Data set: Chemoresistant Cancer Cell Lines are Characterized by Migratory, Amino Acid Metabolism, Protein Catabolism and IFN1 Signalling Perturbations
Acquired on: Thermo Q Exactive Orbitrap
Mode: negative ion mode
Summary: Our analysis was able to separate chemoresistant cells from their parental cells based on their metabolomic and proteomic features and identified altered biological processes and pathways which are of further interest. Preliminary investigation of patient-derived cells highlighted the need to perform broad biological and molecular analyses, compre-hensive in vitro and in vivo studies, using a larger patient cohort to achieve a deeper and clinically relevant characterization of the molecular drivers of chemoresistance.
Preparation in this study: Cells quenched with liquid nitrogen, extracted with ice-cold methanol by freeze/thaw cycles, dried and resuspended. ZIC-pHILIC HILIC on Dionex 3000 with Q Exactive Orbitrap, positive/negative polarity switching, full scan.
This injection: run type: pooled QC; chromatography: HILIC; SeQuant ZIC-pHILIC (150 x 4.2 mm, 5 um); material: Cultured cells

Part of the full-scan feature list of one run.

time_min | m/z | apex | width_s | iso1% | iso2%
0.34 | 96.935 | 4.6e6 | 18 | - | -
0.45 | 96.935 | 4.4e6 | 6 | - | -
0.54 | 96.935 | 4.3e6 | 4 | - | -
0.60 | 96.935 | 4.4e6 | 7 | - | -
0.75 | 96.935 | 4.8e6 | 8 | - | -
0.87 | 96.935 | 4.4e6 | 8 | - | -
1.02 | 96.935 | 4.3e6 | 8 | - | -
1.43 | 96.935 | 4.5e6 | 24 | - | -
1.60 | 96.935 | 4.6e6 | 7 | - | -
1.74 | 96.935 | 4.9e6 | 11 | - | -
1.95 | 96.935 | 4.6e6 | 14 | - | -
2.05 | 96.935 | 4.7e6 | 11 | - | -
2.34 | 96.935 | 4.5e6 | 9 | - | -
2.55 | 96.935 | 4.8e6 | 10 | - | -
3.02 | 773.532 | 5.2e6 | 9 | 49 | 26
3.05 | 473.282 | 9.9e6 | 14 | 33 | -
3.07 | 273.127 | 1.7e7 | 13 | 29 | -
3.07 | 861.548 | 4.6e6 | 8 | 59 | 29
3.07 | 885.548 | 4.4e6 | 8 | 47 | -
3.07 | 786.528 | 4.1e6 | 8 | 47 | -
3.10 | 339.199 | 1.1e7 | 13 | - | -
3.11 | 134.865 | 9.6e7 | 13 | - | -
3.11 | 132.868 | 8.3e7 | 14 | - | -
3.11 | 136.863 | 3.3e7 | 12 | - | -
3.11 | 138.860 | 4.3e6 | 15 | - | -
3.14 | 717.482 | 4.3e6 | 19 | - | -
3.17 | 325.184 | 1.5e7 | 18 | 23 | -
3.17 | 367.285 | 9.7e6 | 17 | - | -
3.19 | 426.967 | 3.0e7 | 13 | 10 | 6
3.19 | 311.168 | 1.9e7 | 16 | - | -
3.22 | 311.295 | 5.6e6 | 20 | 27 | -
3.23 | 265.147 | 2.7e8 | 14 | 13 | 4
3.23 | 281.248 | 3.2e7 | 21 | 20 | -
3.23 | 312.172 | 4.0e6 | 17 | - | -
3.25 | 269.248 | 8.7e6 | 18 | 18 | -
3.25 | 641.571 | 5.0e6 | 11 | 49 | -
3.26 | 640.399 | 6.2e6 | 12 | 37 | -
3.28 | 283.264 | 6.1e8 | 26 | 20 | 2
3.28 | 357.300 | 3.0e7 | 28 | 24 | 5
3.28 | 257.239 | 1.3e7 | 31 | - | -
3.28 | 401.290 | 1.1e7 | 26 | 27 | -
3.28 | 297.152 | 7.3e6 | 15 | - | -
3.28 | 687.577 | 4.9e6 | 16 | - | -
3.29 | 279.233 | 1.0e7 | 17 | 22 | -
3.29 | 613.540 | 9.3e6 | 13 | 43 | -
3.29 | 820.569 | 5.1e6 | 59 | - | -
3.29 | 818.553 | 4.4e6 | 38 | - | -
3.31 | 585.509 | 6.0e6 | 13 | 42 | -
3.32 | 253.217 | 4.9e6 | 14 | - | -
3.32 | 792.538 | 4.6e6 | 41 | 44 | -
3.34 | 255.232 | 7.6e8 | 29 | 18 | -
3.34 | 846.585 | 4.9e6 | 38 | - | -
3.35 | 241.217 | 7.1e6 | 16 | 21 | -
3.35 | 347.279 | 4.4e6 | 33 | 24 | -
3.35 | 297.243 | 4.4e6 | 18 | - | -
3.37 | 374.244 | 2.6e7 | 26 | 27 | -
3.37 | 436.244 | 6.8e6 | 25 | 24 | -
3.37 | 255.261 | 4.5e6 | 28 | - | -
3.37 | 277.180 | 4.5e6 | 12 | 25 | -
3.38 | 227.201 | 4.9e7 | 19 | 15 | -
3.38 | 329.269 | 2.7e7 | 33 | - | -
3.38 | 277.144 | 1.7e7 | 11 | 18 | -
3.38 | 225.185 | 6.6e6 | 12 | - | -
3.38 | 248.079 | 4.1e6 | 14 | - | -
3.41 | 373.259 | 8.4e6 | 37 | - | -
3.43 | 330.273 | 6.5e6 | 33 | 15 | -
3.44 | 192.144 | 2.9e8 | 14 | 24 | -
3.44 | 385.295 | 2.3e8 | 14 | 24 | 4
3.44 | 219.175 | 3.2e7 | 35 | 19 | -
3.44 | 293.175 | 1.9e7 | 13 | 19 | -
3.46 | 199.170 | 3.2e7 | 13 | 15 | -
3.46 | 197.154 | 4.1e6 | 10 | - | -
3.48 | 447.217 | 4.3e6 | 15 | 29 | 56
3.51 | 185.154 | 5.1e6 | 10 | - | -
3.54 | 288.127 | 4.0e6 | 10 | - | -
3.54 | 541.446 | 4.0e6 | 8 | 34 | -
3.55 | 183.139 | 4.8e8 | 10 | 12 | 1
3.55 | 513.415 | 5.8e6 | 9 | 34 | -
3.60 | 365.117 | 1.8e7 | 12 | 20 | 4
3.60 | 171.139 | 1.8e7 | 9 | 11 | -
3.70 | 157.123 | 2.0e7 | 9 | 9 | -
3.84 | 289.101 | 1.1e7 | 11 | 19 | 5
3.84 | 430.989 | 6.6e6 | 14 | 22 | 90
3.85 | 333.091 | 1.8e8 | 12 | 20 | 4
3.85 | 192.048 | 5.1e7 | 11 | 11 | 4
3.88 | 143.107 | 8.8e6 | 10 | 9 | -
4.02 | 201.190 | 4.9e6 | 5 | - | -
4.05 | 201.124 | 2.8e7 | 17 | - | -
4.06 | 559.457 | 9.0e6 | 14 | 29 | -
4.06 | 391.285 | 5.9e6 | 20 | - | -
4.08 | 201.186 | 3.3e7 | 10 | - | -
4.08 | 531.425 | 9.3e6 | 13 | - | -
4.08 | 613.449 | 7.4e6 | 18 | - | -
4.08 | 237.126 | 7.4e6 | 16 | - | -
4.08 | 299.048 | 5.1e6 | 20 | - | -
4.09 | 480.908 | 7.9e6 | 14 | - | -
4.09 | 292.080 | 6.1e6 | 16 | - | -
4.11 | 201.149 | 7.1e9 | 18 | 12 | 1
4.11 | 403.306 | 1.4e8 | 10 | 25 | 5
4.11 | 389.978 | 2.2e7 | 18 | 14 | 35
4.12 | 387.980 | 1.5e7 | 20 | 17 | -
4.12 | 290.082 | 1.2e7 | 20 | - | -
4.14 | 307.112 | 1.9e7 | 22 | - | -
4.14 | 478.910 | 1.1e7 | 22 | - | -
4.14 | 476.912 | 8.5e6 | 17 | - | -
4.15 | 201.078 | 4.5e6 | 9 | - | -
4.18 | 199.715 | 5.3e6 | 11 | - | -
4.18 | 567.843 | 4.4e6 | 22 | - | -
4.18 | 308.115 | 4.1e6 | 16 | - | -
4.20 | 301.045 | 3.9e6 | 18 | - | -
4.21 | 263.071 | 4.9e6 | 22 | - | -
4.21 | 846.584 | 4.0e6 | 33 | - | -
4.33 | 116.899 | 9.6e6 | 52 | - | -
4.35 | 401.663 | 1.1e7 | 22 | - | -
4.39 | 385.695 | 5.0e6 | 11 | - | -
4.41 | 294.764 | 1.4e7 | 14 | - | -
4.41 | 514.324 | 5.4e6 | 21 | 28 | -
4.42 | 232.763 | 3.9e7 | 21 | - | -
4.42 | 234.761 | 2.7e7 | 24 | - | -
4.42 | 114.901 | 1.5e7 | 53 | - | -
4.44 | 230.766 | 2.1e7 | 21 | - | -
4.44 | 236.759 | 1.1e7 | 16 | - | -
4.44 | 292.767 | 8.0e6 | 25 | - | -
4.44 | 296.762 | 7.9e6 | 17 | - | -
4.44 | 383.697 | 5.4e6 | 15 | - | -
4.44 | 513.328 | 4.1e6 | 15 | - | -
4.45 | 317.884 | 4.1e6 | 4 | - | -
4.47 | 129.055 | 4.5e8 | 5 | 6 | 1
4.47 | 115.076 | 2.3e7 | 4 | 6 | -
4.47 | 350.117 | 1.1e7 | 4 | 19 | -
4.47 | 242.186 | 5.2e6 | 5 | - | -
4.47 | 262.579 | 5.0e6 | 4 | - | -
4.48 | 202.108 | 5.1e7 | 4 | 10 | -
4.48 | 217.144 | 3.2e7 | 4 | 12 | -
4.48 | 159.066 | 2.7e7 | 4 | 6 | -
4.48 | 236.092 | 2.2e7 | 4 | 11 | -
4.48 | 376.133 | 1.4e7 | 4 | 19 | -
4.48 | 125.900 | 1.1e7 | 65 | - | -
4.48 | 526.163 | 9.5e6 | 4 | 23 | -
4.48 | 241.119 | 8.2e6 | 4 | - | -
4.48 | 513.154 | 8.0e6 | 3 | 26 | -
4.48 | 127.040 | 6.4e6 | 4 | - | -
4.48 | 275.103 | 4.2e6 | 3 | - | -
4.48 | 257.512 | 4.2e6 | 6 | 27 | -
4.50 | 226.552 | 7.2e7 | 5 | 24 | -
4.50 | 454.110 | 3.6e7 | 5 | 22 | 10
4.50 | 192.066 | 2.6e7 | 5 | 12 | -
4.50 | 227.549 | 6.4e6 | 5 | 21 | -
4.50 | 423.122 | 5.6e6 | 4 | 18 | -
4.50 | 516.030 | 5.4e6 | 7 | - | -
4.50 | 114.936 | 5.3e6 | 7 | - | -
4.50 | 211.058 | 4.2e6 | 4 | 26 | -
4.52 | 225.160 | 1.8e7 | 10 | 12 | 8
4.55 | 123.902 | 1.8e7 | 84 | - | -
4.56 | 214.832 | 1.4e7 | 20 | 3 | 40
4.56 | 212.834 | 1.1e7 | 24 | - | -
4.58 | 303.765 | 4.7e6 | 14 | - | -
4.58 | 194.868 | 4.2e6 | 12 | - | -
4.67 | 132.868 | 3.0e7 | 21 | - | -
4.67 | 136.863 | 1.2e7 | 21 | - | -
4.68 | 134.865 | 3.4e7 | 20 | - | -
4.68 | 190.054 | 6.6e6 | 10 | 10 | -
4.70 | 371.218 | 1.0e7 | 25 | - | -
4.91 | 114.901 | 1.8e7 | 133 | - | -
4.91 | 116.899 | 1.3e7 | 133 | - | -
5.00 | 212.800 | 4.8e6 | 114 | - | -
5.01 | 216.795 | 4.2e6 | 114 | - | -
5.06 | 205.832 | 5.5e7 | 82 | - | -
5.06 | 203.834 | 4.4e7 | 82 | - | -
5.06 | 294.764 | 4.3e7 | 82 | - | -
5.06 | 292.767 | 2.6e7 | 82 | - | -
5.06 | 207.830 | 2.2e7 | 81 | - | -
5.06 | 298.760 | 7.5e6 | 82 | - | -
5.06 | 185.868 | 4.3e6 | 95 | - | -
5.06 | 187.866 | 3.9e6 | 87 | - | -
5.18 | 112.985 | 4.1e7 | 79 | - | -
5.26 | 120.901 | 6.3e6 | 75 | - | -
5.29 | 118.904 | 1.9e7 | 78 | - | -
5.29 | 116.907 | 1.9e7 | 76 | - | -
5.42 | 296.762 | 2.7e7 | 82 | - | -
5.53 | 383.697 | 1.6e7 | 114 | 4 | 81
5.53 | 381.699 | 7.4e6 | 116 | 6 | -
5.54 | 387.693 | 5.1e6 | 114 | - | -
5.63 | 307.112 | 1.3e7 | 35 | 16 | -
5.63 | 228.126 | 6.8e6 | 37 | - | -
5.63 | 351.101 | 4.2e6 | 35 | 21 | -
6.03 | 214.798 | 7.4e6 | 115 | - | -
6.13 | 330.662 | 3.9e6 | 72 | - | -
6.30 | 219.848 | 1.2e7 | 80 | - | -
6.30 | 217.850 | 9.7e6 | 77 | - | -
6.33 | 474.628 | 5.3e6 | 127 | - | -
6.33 | 332.659 | 3.9e6 | 72 | - | -
6.35 | 472.630 | 4.8e6 | 127 | - | -
6.36 | 312.731 | 1.9e7 | 149 | - | -
6.39 | 221.845 | 4.7e6 | 75 | - | -
6.50 | 232.763 | 4.3e7 | 143 | - | -
6.50 | 230.766 | 2.4e7 | 143 | - | -
6.57 | 234.761 | 3.2e7 | 143 | - | -
6.57 | 236.759 | 1.1e7 | 96 | - | -
6.62 | 201.149 | 2.9e8 | 38 | 12 | 1
6.71 | 308.780 | 9.0e6 | 74 | - | -
6.83 | 306.782 | 5.1e6 | 73 | - | -
6.85 | 129.055 | 5.6e7 | 15 | 7 | 1
6.98 | 310.778 | 5.2e6 | 72 | - | -
7.00 | 514.326 | 1.0e7 | 23 | 23 | -
7.00 | 401.663 | 9.2e6 | 67 | - | -
7.00 | 403.661 | 9.1e6 | 67 | - | -
7.00 | 405.659 | 5.3e6 | 67 | - | -
7.00 | 492.594 | 4.0e6 | 50 | - | -
7.00 | 399.665 | 3.8e6 | 67 | - | -
7.03 | 513.328 | 1.9e7 | 15 | - | -
7.03 | 451.328 | 1.8e7 | 15 | 28 | 5
7.03 | 739.496 | 1.4e7 | 12 | 46 | 12
7.03 | 677.495 | 9.1e6 | 12 | 42 | 11
7.03 | 115.076 | 5.6e6 | 5 | 7 | -
7.06 | 225.160 | 5.4e7 | 7 | 13 | 3
7.07 | 202.108 | 1.0e7 | 5 | 9 | -
7.07 | 159.066 | 9.2e6 | 5 | - | -
7.09 | 314.728 | 1.5e7 | 149 | - | -
7.09 | 310.733 | 1.0e7 | 149 | - | -
7.09 | 165.055 | 7.0e6 | 5 | - | -
7.09 | 236.093 | 6.0e6 | 5 | 15 | -
7.09 | 316.726 | 5.9e6 | 149 | - | -
7.09 | 805.384 | 5.6e6 | 6 | 50 | 16
7.09 | 350.118 | 4.6e6 | 5 | 19 | -
7.10 | 115.040 | 9.4e7 | 5 | 6 | 1
7.10 | 371.059 | 5.8e7 | 5 | 22 | 4
7.12 | 353.048 | 7.0e8 | 5 | 22 | 3
7.12 | 178.051 | 1.0e8 | 4 | 9 | -
7.12 | 192.066 | 7.0e7 | 4 | 11 | -
7.12 | 121.029 | 4.7e7 | 3 | 7 | -
7.12 | 190.054 | 4.3e7 | 4 | 7 | 5
7.12 | 134.047 | 2.7e7 | 5 | 5 | -
7.12 | 101.061 | 2.1e7 | 3 | - | -
7.12 | 176.021 | 1.6e7 | 5 | 22 | -
7.12 | 217.144 | 1.2e7 | 4 | - | -
7.12 | 296.082 | 1.2e7 | 5 | 13 | -
7.12 | 513.154 | 1.0e7 | 4 | 28 | -
7.12 | 188.092 | 8.7e6 | 4 | - | -
7.12 | 241.119 | 5.9e6 | 4 | - | -
7.12 | 158.082 | 4.8e6 | 4 | - | -
7.12 | 275.103 | 4.8e6 | 5 | 13 | -
7.12 | 149.028 | 4.8e6 | 4 | - | -
7.12 | 150.989 | 4.7e6 | 5 | - | -
7.12 | 131.071 | 4.5e6 | 6 | - | -
7.12 | 128.017 | 4.4e6 | 5 | - | -
7.12 | 724.131 | 4.3e6 | 4 | 47 | 18
7.12 | 220.064 | 3.9e6 | 4 | - | -
7.13 | 117.055 | 2.8e7 | 4 | - | -
7.13 | 176.038 | 2.5e7 | 4 | - | -
7.13 | 226.552 | 2.3e7 | 19 | 25 | -
7.13 | 121.040 | 2.2e7 | 4 | 7 | -
7.13 | 172.061 | 1.4e7 | 4 | 6 | -
7.13 | 146.028 | 6.2e6 | 5 | - | -
7.13 | 303.765 | 6.0e6 | 20 | - | -
7.13 | 376.133 | 4.7e6 | 5 | - | -
7.13 | 211.058 | 4.3e6 | 4 | 20 | -
7.13 | 423.122 | 4.0e6 | 4 | 19 | -
7.13 | 114.936 | 4.0e6 | 5 | - | -
7.13 | 165.078 | 3.9e6 | 6 | 11 | -
7.13 | 203.868 | 3.9e6 | 4 | - | -
7.16 | 182.013 | 9.1e6 | 13 | - | -
7.30 | 194.868 | 4.4e6 | 25 | - | -
7.30 | 196.866 | 3.9e6 | 29 | 3 | 26
7.31 | 204.981 | 2.6e7 | 15 | 7 | 4
7.31 | 454.110 | 7.8e6 | 14 | 26 | 10
7.33 | 657.316 | 5.5e6 | 14 | 34 | 12
7.74 | 168.066 | 2.4e7 | 13 | 9 | -
7.75 | 385.695 | 1.3e7 | 134 | - | -
7.75 | 230.766 | 8.0e6 | 62 | - | -
7.75 | 474.628 | 4.1e6 | 85 | - | -
7.75 | 472.630 | 4.1e6 | 92 | - | -
7.77 | 312.731 | 1.7e7 | 93 | - | -
7.77 | 314.728 | 1.3e7 | 94 | - | -
7.77 | 310.733 | 8.6e6 | 93 | - | -
7.77 | 316.726 | 5.2e6 | 93 | - | -
7.85 | 292.140 | 4.1e6 | 16 | 15 | -
8.00 | 383.697 | 1.6e7 | 129 | - | -
8.01 | 232.763 | 1.5e7 | 60 | - | -
8.01 | 234.761 | 1.1e7 | 62 | - | -
8.03 | 236.759 | 3.9e6 | 62 | - | -
8.15 | 204.066 | 4.8e6 | 14 | - | -
8.21 | 298.760 | 8.1e6 | 163 | - | -
8.28 | 294.764 | 4.9e7 | 162 | - | -
8.28 | 296.762 | 3.1e7 | 158 | 3 | -
8.28 | 292.767 | 3.0e7 | 159 | 3 | -
8.28 | 381.699 | 8.0e6 | 129 | - | -
8.28 | 387.693 | 5.8e6 | 129 | - | -
8.35 | 111.020 | 5.6e6 | 10 | 6 | -
8.36 | 179.035 | 4.5e6 | 15 | 12 | -
8.47 | 178.051 | 1.2e7 | 15 | 11 | -
8.57 | 437.213 | 5.5e6 | 11 | 22 | -
8.59 | 218.103 | 6.5e7 | 15 | 10 | 14
8.59 | 132.012 | 4.0e6 | 15 | 6 | -
8.65 | 570.211 | 3.9e6 | 10 | 30 | -
8.69 | 228.126 | 4.9e7 | 15 | - | -
8.69 | 87.009 | 1.5e7 | 9 | - | -
8.71 | 307.112 | 1.0e8 | 15 | 17 | 4
8.71 | 351.101 | 3.4e7 | 14 | 19 | 4
8.71 | 703.210 | 7.6e6 | 10 | 37 | 18
8.72 | 229.133 | 1.0e7 | 15 | 13 | -
9.06 | 130.051 | 5.5e6 | 17 | 6 | -
9.10 | 214.798 | 4.6e6 | 21 | - | -
9.12 | 116.899 | 9.5e6 | 90 | - | -
9.18 | 185.868 | 6.0e6 | 140 | - | -
9.28 | 166.054 | 4.5e6 | 182 | 7 | -
9.31 | 371.218 | 4.3e6 | 38 | 21 | 5
9.33 | 112.051 | 5.8e6 | 12 | 5 | -
9.35 | 166.018 | 6.2e6 | 14 | 5 | 6
9.44 | 203.834 | 5.5e7 | 221 | 1 | -
9.45 | 205.832 | 6.6e7 | 405 | 1 | 40
9.45 | 89.024 | 4.5e7 | 5 | - | -
9.45 | 181.050 | 1.7e7 | 15 | 10 | -
9.45 | 187.866 | 5.3e6 | 139 | - | -
9.47 | 114.901 | 1.4e7 | 92 | - | -
9.48 | 234.761 | 1.1e7 | 57 | - | -
9.48 | 236.759 | 4.3e6 | 55 | - | -
9.50 | 232.763 | 1.5e7 | 58 | - | -
9.50 | 230.766 | 8.2e6 | 58 | - | -
9.60 | 111.020 | 5.2e6 | 12 | 7 | -
9.62 | 514.324 | 4.3e6 | 58 | 32 | -
9.66 | 481.160 | 1.2e7 | 13 | 20 | 7
9.66 | 160.061 | 6.7e6 | 18 | - | -
9.68 | 164.071 | 1.3e8 | 15 | 10 | 1
9.68 | 90.027 | 8.8e6 | 9 | - | -
9.68 | 372.104 | 5.1e6 | 11 | 17 | -
9.71 | 258.991 | 4.7e6 | 13 | 11 | 46
9.80 | 221.012 | 3.9e6 | 4 | - | -
10.06 | 89.014 | 4.5e6 | 5 | - | -
10.15 | 535.289 | 4.8e6 | 15 | - | -
10.16 | 186.045 | 3.9e7 | 23 | - | -
10.16 | 277.853 | 7.8e6 | 34 | - | -
10.16 | 89.020 | 7.6e6 | 11 | - | -
10.16 | 89.033 | 7.0e6 | 12 | - | -
10.16 | 275.855 | 6.7e6 | 32 | - | -
10.19 | 187.042 | 1.5e8 | 23 | 7 | 1
10.19 | 331.908 | 6.2e6 | 19 | - | -
10.21 | 89.024 | 9.4e8 | 22 | 4 | 1
10.21 | 179.056 | 3.7e7 | 13 | 7 | 2
10.21 | 329.910 | 6.7e6 | 22 | - | -
10.21 | 177.957 | 5.0e6 | 34 | - | -
10.22 | 189.057 | 7.7e6 | 11 | 8 | -
10.24 | 89.030 | 6.6e6 | 23 | - | -
10.24 | 89.016 | 5.2e6 | 14 | - | -
10.25 | 89.020 | 5.9e6 | 5 | - | -
10.28 | 225.006 | 5.0e6 | 9 | - | -
10.30 | 130.087 | 1.7e8 | 14 | 7 | -
10.31 | 137.104 | 3.8e6 | 13 | - | -
10.33 | 218.067 | 5.5e6 | 22 | - | -
10.34 | 223.798 | 4.4e7 | 65 | - | -
10.34 | 221.800 | 3.2e7 | 65 | - | -
10.34 | 225.796 | 2.4e7 | 108 | - | -
10.34 | 128.016 | 9.4e6 | 9 | - | -
10.34 | 128.051 | 8.7e6 | 15 | - | -
10.34 | 227.793 | 6.6e6 | 65 | - | -
10.39 | 318.999 | 9.3e6 | 20 | 17 | 50
10.42 | 225.933 | 3.5e7 | 26 | 6 | 72
10.42 | 128.019 | 1.2e7 | 21 | - | -
10.42 | 128.027 | 1.1e7 | 23 | - | -
10.43 | 257.077 | 6.9e7 | 19 | 12 | 2
10.43 | 314.866 | 1.1e7 | 22 | - | -
10.43 | 229.929 | 5.5e6 | 24 | - | -
10.45 | 128.035 | 1.8e9 | 23 | 6 | 1
10.45 | 316.864 | 1.3e7 | 24 | 10 | 45
10.46 | 129.032 | 6.8e6 | 20 | - | -
10.48 | 366.133 | 2.1e7 | 20 | 14 | -
10.49 | 128.054 | 1.2e7 | 4 | - | -
10.49 | 405.796 | 6.6e6 | 18 | - | -
10.51 | 128.017 | 8.1e6 | 14 | - | -
10.55 | 407.794 | 4.0e6 | 21 | - | -
10.55 | 403.798 | 4.0e6 | 20 | - | -
10.63 | 475.189 | 5.7e7 | 24 | 22 | 11
10.64 | 237.091 | 5.1e8 | 27 | 9 | 4
10.66 | 299.091 | 2.3e7 | 26 | 12 | -
10.66 | 713.288 | 6.6e6 | 20 | - | -
10.72 | 187.866 | 3.8e6 | 75 | - | -
10.77 | 130.087 | 2.0e8 | 15 | 6 | -
10.77 | 225.006 | 3.8e6 | 11 | - | -
10.89 | 146.046 | 5.7e7 | 26 | 5 | -
10.90 | 232.763 | 1.5e7 | 13 | - | -
10.90 | 234.761 | 1.2e7 | 12 | - | -
10.90 | 230.766 | 9.0e6 | 12 | - | -
10.90 | 243.944 | 5.9e6 | 25 | - | -
10.93 | 236.759 | 4.2e6 | 14 | - | -
11.07 | 383.697 | 1.0e7 | 47 | - | -
11.07 | 385.695 | 9.1e6 | 44 | - | -
11.13 | 148.044 | 3.9e7 | 13 | 6 | 5
11.13 | 381.699 | 4.9e6 | 44 | - | -
11.14 | 245.942 | 5.1e6 | 24 | - | -
11.22 | 166.054 | 4.8e6 | 130 | - | -
11.28 | 189.040 | 5.1e6 | 15 | - | -
11.28 | 176.002 | 3.9e6 | 15 | 5 | -
11.36 | 203.082 | 3.6e7 | 18 | 11 | -
11.57 | 145.069 | 5.6e6 | 15 | - | -
11.57 | 145.035 | 4.3e6 | 7 | - | -
11.63 | 145.028 | 5.9e6 | 7 | - | -
11.63 | 124.991 | 4.4e6 | 15 | - | -
11.66 | 159.886 | 8.8e6 | 18 | - | -
11.66 | 145.031 | 6.1e6 | 11 | - | -
11.69 | 186.905 | 3.9e6 | 12 | - | -
